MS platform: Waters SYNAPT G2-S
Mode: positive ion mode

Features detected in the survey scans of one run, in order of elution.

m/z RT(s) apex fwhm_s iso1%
389.818 69 4.9e2 14 -
178.922 69 4.8e2 11 -
100.941 70 1.1e3 16 -
366.925 70 9.5e2 23 -
318.993 70 4.1e2 12 -
260.891 70 3.8e2 12 -
318.930 70 3.6e2 13 -
271.914 70 3.1e2 13 -
122.020 70 3.0e2 9 -
318.793 70 3.0e2 11 -
192.030 71 9.7e2 7 -
186.960 71 6.7e2 12 -
422.833 71 5.6e2 9 -
212.923 71 4.8e2 14 -
437.869 71 4.6e2 15 -
339.890 71 4.4e2 18 -
143.960 71 4.4e2 8 -
278.977 71 4.3e2 9 -
298.967 71 4.2e2 7 -
131.973 71 3.5e2 6 -
304.903 72 9.5e2 7 -
278.912 72 6.5e2 7 -
385.890 72 6.2e2 24 -
382.861 72 4.3e2 14 -
174.968 72 3.7e2 12 -
341.887 72 2.7e2 8 -
552.797 73 3.1e2 7 -
365.915 73 3.1e2 9 -
396.935 73 3.0e2 9 -
266.884 74 1.1e3 33 -
395.881 74 6.5e2 13 -
302.890 74 5.3e2 48 -
438.860 74 4.8e2 7 -
305.049 74 3.0e2 5 -
236.982 75 1.0e3 44 -
378.842 75 5.0e2 5 -
344.900 75 4.5e2 22 -
149.074 75 4.5e2 9 -
294.886 75 3.9e2 9 -
494.813 75 3.7e2 7 -
369.885 75 3.6e2 6 -
221.040 76 9.7e2 24 -
133.049 76 8.9e2 26 -
300.942 76 7.9e2 16 -
210.913 76 4.4e2 22 -
234.948 77 8.1e2 5 -
284.931 77 6.2e2 7 -
360.909 77 6.1e2 19 -
229.934 77 5.8e2 31 -
283.931 77 4.7e2 18 -
154.996 77 4.4e2 15 -
251.002 78 6.8e2 8 -
438.854 78 4.4e2 10 -
247.865 78 3.5e2 6 -
294.900 79 9.4e2 11 -
182.988 79 6.5e2 16 -
410.861 79 6.1e2 20 -
492.823 79 5.7e2 13 -
362.877 79 5.1e2 11 -
275.940 79 4.9e2 13 -
424.851 79 4.0e2 6 -
136.076 79 3.6e2 10 -
218.974 80 9.6e2 11 -
226.992 80 4.7e2 5 -
330.882 81 9.8e2 36 -
258.888 81 8.2e2 12 -
332.911 81 6.1e2 7 -
223.061 81 5.8e2 20 -
312.892 81 4.5e2 21 -
131.970 83 1.2e3 14 -
148.978 83 8.9e2 18 -
308.001 83 8.8e2 7 -
316.962 83 8.6e2 9 -
178.959 83 8.1e2 40 -
135.006 83 7.5e2 32 -
278.919 83 7.4e2 11 -
114.965 83 6.8e2 22 -
301.071 83 6.1e2 10 -
195.122 83 6.0e2 10 -
426.943 83 5.9e2 12 -
121.965 83 5.8e2 8 -
408.967 83 5.6e2 12 -
280.096 83 4.1e2 23 -
152.954 83 3.3e2 9 -
234.952 84 9.1e2 14 -
238.999 84 7.1e2 23 -
379.972 84 5.8e2 15 -
139.124 84 5.0e2 6 -
209.008 84 4.8e2 9 -
251.960 85 7.1e2 35 -
204.028 85 6.6e2 18 -
324.926 85 6.2e2 9 -
259.934 85 6.2e2 11 -
191.945 85 5.7e2 18 -
300.898 85 5.4e2 11 -
290.957 86 1.2e3 11 -
172.996 86 8.1e2 23 -
318.957 86 7.6e2 12 -
230.986 86 7.0e2 9 -
236.929 86 5.8e2 10 -
356.954 87 1.1e3 15 -
298.894 87 7.0e2 11 -
218.977 88 1.0e3 11 -
197.006 88 9.9e2 22 -
196.965 88 9.1e2 9 -
213.020 88 8.7e2 18 -
258.854 88 8.6e2 25 -
114.985 88 8.2e2 22 -
233.093 88 6.7e2 8 -
255.066 89 1.2e3 12 -
138.092 89 6.9e2 12 -
326.110 89 6.7e2 7 -
205.055 90 1.2e3 23 -
371.005 90 9.8e2 17 -
301.954 90 7.8e2 7 -
329.955 90 7.5e2 6 -
373.112 90 7.1e2 9 -
177.053 90 6.8e2 17 -
140.980 90 6.0e2 7 -
323.090 91 1.2e3 7 -
223.095 91 1.1e3 9 -
270.060 91 6.2e2 12 -
295.167 91 5.9e2 6 -
121.020 92 8.5e2 12 -
239.089 92 8.0e2 7 -
220.989 92 7.4e2 6 -
195.036 92 7.4e2 8 -
310.965 92 7.3e2 15 -
376.931 92 7.2e2 14 -
169.086 93 1.2e3 7 -
313.056 93 9.3e2 9 -
331.062 93 9.3e2 15 -
244.191 93 8.1e2 8 -
102.092 93 7.5e2 6 -
165.036 93 7.5e2 15 -
406.944 94 1.1e3 16 -
302.005 94 1.0e3 12 -
322.064 94 9.6e2 8 -
211.095 94 8.2e2 5 -
328.107 94 6.6e2 8 -
318.958 94 6.1e2 10 -
194.155 94 5.5e2 7 -
328.113 95 9.4e2 9 -
258.170 95 7.6e2 9 -
309.969 95 7.1e2 18 -
274.935 95 6.9e2 11 -
247.077 97 1.2e3 15 -
281.050 97 1.1e3 7 -
151.001 97 1.0e3 32 -
281.188 97 9.1e2 7 -
309.041 97 7.7e2 14 -
139.076 97 6.5e2 10 -
122.970 98 1.1e3 28 -
302.985 98 1.0e3 9 -
148.113 98 9.4e2 15 -
238.144 98 9.2e2 11 -
374.059 98 9.0e2 11 -
201.161 98 8.6e2 7 -
263.034 98 8.4e2 8 -
290.953 99 1.2e3 18 -
186.149 99 1.1e3 14 -
309.186 99 1.1e3 10 -
462.934 99 1.1e3 10 -
174.129 99 9.6e2 20 -
178.123 99 9.2e2 16 -
215.057 99 9.1e2 8 -
164.108 99 8.6e2 31 -
210.142 99 8.6e2 9 -
341.983 99 8.2e2 10 -
174.093 99 7.1e2 9 -
193.029 100 1.2e3 31 -
266.176 100 1.2e3 36 -
226.007 100 1.2e3 21 -
159.093 100 1.1e3 24 -
294.084 100 1.1e3 22 -
244.998 100 1.1e3 10 -
271.963 100 1.0e3 14 -
218.164 100 9.9e2 13 -
182.118 100 9.6e2 8 -
405.952 100 9.2e2 11 -
191.991 100 8.7e2 34 -
163.997 100 7.2e2 8 -
367.132 100 6.5e2 14 -
269.140 100 6.1e2 8 -
199.127 101 1.2e3 16 -
585.376 101 1.1e3 8 -
167.115 101 1.1e3 15 -
381.057 101 1.0e3 22 -
367.994 101 9.7e2 8 -
173.108 101 9.2e2 22 -
280.158 101 8.1e2 11 -
464.919 101 7.8e2 19 -
188.108 101 6.8e2 11 -
125.097 101 6.2e2 11 -
329.953 102 1.2e3 14 -
158.098 102 1.2e3 19 -
135.081 102 1.1e3 35 -
105.071 102 1.1e3 46 -
205.055 102 1.0e3 9 -
211.140 102 1.0e3 37 -
